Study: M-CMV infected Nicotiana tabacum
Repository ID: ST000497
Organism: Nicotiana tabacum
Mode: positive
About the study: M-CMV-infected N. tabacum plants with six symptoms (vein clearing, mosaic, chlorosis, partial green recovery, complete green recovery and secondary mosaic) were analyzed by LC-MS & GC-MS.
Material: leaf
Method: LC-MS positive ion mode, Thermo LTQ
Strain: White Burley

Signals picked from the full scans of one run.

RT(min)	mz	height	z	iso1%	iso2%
5.32	279.1	5.7e6	1	16	2
5.32	579.0	1.2e6	1	27	3
5.32	301.2	8.9e5	1	18	-
5.32	295.7	7.9e5	1	14	-
5.32	574.8	2.8e5	-	-	-
5.32	294.4	1.6e5	-	-	-
5.32	578.3	1.5e5	-	-	-
5.33	509.5	1.4e5	1	22	8
5.33	504.3	1.1e5	1	32	-
5.34	271.3	3.0e5	-	-	-
5.34	324.2	2.8e5	-	-	-
5.34	95.7	2.3e5	-	-	-
5.34	329.4	1.7e5	-	-	-
5.34	323.5	1.2e5	-	-	-
5.34	96.1	4.1e5	-	-	-
5.34	289.3	2.8e5	-	-	-
5.34	288.3	9.5e4	-	-	-
5.36	399.3	1.3e5	1	20	-
5.38	638.7	1.1e5	1	48	-
5.39	306.1	9.2e5	1	19	5
5.39	699.6	7.0e5	1	40	-
5.39	694.3	3.3e5	1	43	11
5.40	295.4	2.7e5	-	-	-
5.41	289.3	4.5e6	1	25	3
5.41	635.1	1.7e6	1	38	8
5.41	271.3	1.4e6	1	20	7
5.41	329.4	1.3e6	1	22	3
5.41	559.6	4.9e5	1	34	-
5.41	323.4	3.2e5	-	-	-
5.41	303.3	3.0e5	-	-	-
5.41	577.0	2.0e5	-	-	-
5.41	904.2	1.2e5	-	-	-
5.41	788.5	9.0e4	1	49	-
5.42	324.1	5.7e6	1	20	3
5.42	306.2	6.7e5	1	22	-
5.42	629.2	2.4e5	-	-	-
5.42	630.0	2.1e5	1	38	6
5.42	666.9	1.0e5	1	52	-
5.42	397.1	9.3e4	1	20	-
5.43	304.2	1.3e6	1	18	-
5.43	309.4	1.3e5	1	21	-
5.43	287.2	1.1e5	-	-	-
5.45	537.5	2.0e5	1	31	-
5.45	532.3	1.2e5	1	34	-
5.46	297.3	1.2e5	-	-	-
5.46	314.1	9.0e4	-	-	-
5.46	95.6	1.0e5	-	-	-
5.46	268.1	9.7e4	1	26	-
5.48	323.9	7.6e5	1	15	-
5.48	634.6	3.3e5	-	-	-
5.48	305.4	2.6e5	-	-	-
5.49	289.3	2.7e6	1	21	3
5.49	306.1	1.9e6	1	22	2
5.49	635.3	1.8e6	1	44	9
5.49	271.3	1.2e6	1	22	3
5.49	329.4	1.0e6	1	24	-
5.49	559.6	3.7e5	1	41	6
5.49	323.4	2.7e5	-	-	-
5.49	303.4	1.6e5	-	-	-
5.49	578.5	1.1e5	1	18	-
5.50	520.5	1.2e5	-	-	-
5.51	745.7	1.3e5	1	48	27
5.52	379.2	3.1e5	1	24	5
5.52	654.2	1.6e5	-	-	-
5.53	324.2	5.6e5	1	20	5
5.53	329.4	2.0e5	-	-	-
5.53	271.3	1.6e5	-	-	-
5.54	96.0	2.3e5	-	-	-
5.55	520.6	1.8e5	1	26	-
5.55	769.8	1.2e6	1	47	12
5.55	764.4	1.2e6	1	51	15
5.57	316.2	1.7e5	1	20	-
5.58	325.4	1.2e5	-	-	-
5.58	320.2	1.1e5	-	-	-
5.60	289.2	1.3e5	1	22	-
5.60	329.4	1.1e5	-	-	-
5.61	332.2	1.8e5	1	22	9
5.61	904.7	9.8e4	-	-	-
5.61	90.9	1.6e5	-	-	-
5.61	122.8	1.2e5	-	-	-
5.61	705.9	1.1e5	-	-	-
5.61	901.9	9.3e4	1	74	-
5.61	905.2	9.0e4	-	-	-
5.62	518.5	3.9e5	-	-	-
5.62	849.8	8.8e4	1	50	-
5.63	496.5	4.4e5	1	27	-
5.63	372.3	9.7e4	-	-	-
5.65	953.7	1.5e5	-	-	-
5.66	959.8	2.1e6	1	55	18
5.66	954.5	9.4e5	1	57	17
5.66	444.3	2.1e5	1	29	9
5.67	536.2	2.2e5	1	39	-
5.68	271.3	9.1e4	-	-	-
5.69	412.3	2.0e5	1	34	-
5.69	797.8	1.6e5	1	43	-
5.70	305.4	9.0e4	-	-	-
5.72	900.8	8.7e4	-	-	-
5.72	306.1	7.4e5	1	17	-
5.72	256.4	3.4e5	1	20	-
5.72	829.8	1.3e5	1	49	-
5.72	311.3	1.0e5	1	26	-
5.72	95.7	1.0e5	-	-	-
5.73	96.2	2.9e5	-	-	-
5.73	289.3	1.9e5	1	21	-
5.73	701.6	1.4e5	-	-	-
5.74	975.8	9.7e4	1	54	25
5.76	282.4	1.9e5	1	23	-
5.77	348.2	3.1e6	1	19	3
5.77	683.0	1.8e6	1	38	10
5.77	353.4	1.2e6	1	24	3
5.77	682.3	3.5e5	-	-	-
5.77	698.3	1.4e5	-	-	-
5.77	331.3	1.1e5	1	26	-
5.77	696.3	8.9e4	1	56	-
5.78	699.5	1.0e5	-	-	-
5.78	878.9	9.7e4	-	-	-
5.80	228.2	9.2e4	-	-	-
5.80	912.5	9.2e4	-	-	-
5.86	771.8	5.6e5	1	44	17
5.86	766.5	3.2e5	1	55	15
5.86	813.8	1.6e5	1	70	-
5.86	429.5	8.7e4	1	38	-
5.89	903.9	8.9e4	1	69	-
5.92	904.3	9.6e4	1	68	-
5.93	681.2	1.2e5	-	-	-
5.96	815.8	5.7e5	1	49	14
5.96	680.3	1.2e5	-	-	-
5.96	367.5	9.3e4	-	-	-
5.96	663.7	8.9e4	1	65	-
5.97	837.8	8.0e5	1	50	16
5.97	284.4	2.1e5	-	-	-
5.97	823.9	1.3e5	1	73	27
5.97	683.2	1.1e5	-	-	-
5.97	961.8	9.1e4	1	72	25
6.00	792.5	2.1e6	1	51	14
6.00	791.8	3.6e5	-	-	-
6.00	391.2	3.2e5	1	28	5
6.02	797.8	1.4e6	1	47	13
6.02	388.2	1.2e5	1	23	-
6.03	682.1	2.5e5	-	-	-
6.03	376.3	3.1e6	1	17	3
6.03	739.0	2.2e6	1	33	8
6.03	381.4	8.7e5	1	23	4
6.03	738.1	4.5e5	-	-	-
6.03	714.4	3.9e5	1	37	12
6.03	736.9	1.9e5	-	-	-
6.03	359.3	1.3e5	1	21	-
6.05	602.5	1.1e5	1	42	9
6.06	96.0	2.2e5	-	-	-
6.06	823.8	1.0e5	1	55	-
6.07	650.5	1.8e5	1	43	-
6.08	699.7	1.3e5	-	-	-
6.11	808.0	7.8e5	1	41	-
6.11	827.3	2.1e5	-	-	-
6.11	826.1	1.9e5	-	-	-
6.11	409.3	1.5e5	-	-	-
6.11	805.3	2.5e7	-	-	-
6.11	395.3	1.3e7	1	21	4
6.11	811.2	9.0e6	1	43	10
6.11	807.0	7.8e6	1	7	4
6.11	411.8	1.6e6	1	14	3
6.11	801.8	6.3e5	-	-	-
6.11	417.5	4.9e5	1	22	4
6.11	714.4	4.4e5	1	29	12
6.11	826.6	2.8e5	1	46	23
6.11	409.8	1.8e5	-	-	-
6.11	788.5	1.7e5	1	46	-
6.11	801.0	1.4e5	-	-	-
6.11	408.9	1.4e5	-	-	-
6.12	802.9	1.2e6	-	-	-
6.12	810.4	1.0e6	-	-	-
6.12	410.7	6.0e5	-	-	-
6.14	610.3	1.6e5	1	57	-
6.16	699.7	1.6e5	-	-	-
6.18	682.1	2.4e5	1	31	15
6.18	706.2	1.8e5	-	-	-
6.19	912.6	9.2e4	1	64	-
6.20	904.6	1.0e5	-	-	-
6.22	931.8	1.7e5	1	55	25
6.22	926.5	1.4e5	1	60	-
6.23	160.9	1.1e5	-	-	-
6.24	700.6	1.7e5	1	50	-
6.24	904.2	1.5e5	1	51	-
6.25	768.4	3.8e5	1	60	14
6.25	773.8	1.2e5	1	48	18
6.26	888.4	1.7e5	-	-	-
6.27	681.6	1.3e5	-	-	-
6.28	682.3	1.5e5	-	-	-
6.28	780.7	1.4e5	1	41	16
6.29	186.8	1.3e5	-	-	-
6.31	95.6	3.4e5	-	-	-
6.31	181.1	1.1e5	-	-	-
6.33	198.9	1.2e5	-	-	-
6.35	96.1	9.7e5	-	-	-
6.37	96.7	2.7e6	1	4	-
6.41	195.8	2.9e5	1	22	-
6.42	304.1	1.1e5	-	-	-
6.42	198.1	9.9e4	-	-	-
6.51	116.0	8.8e4	-	-	-
6.56	180.1	9.6e4	-	-	-
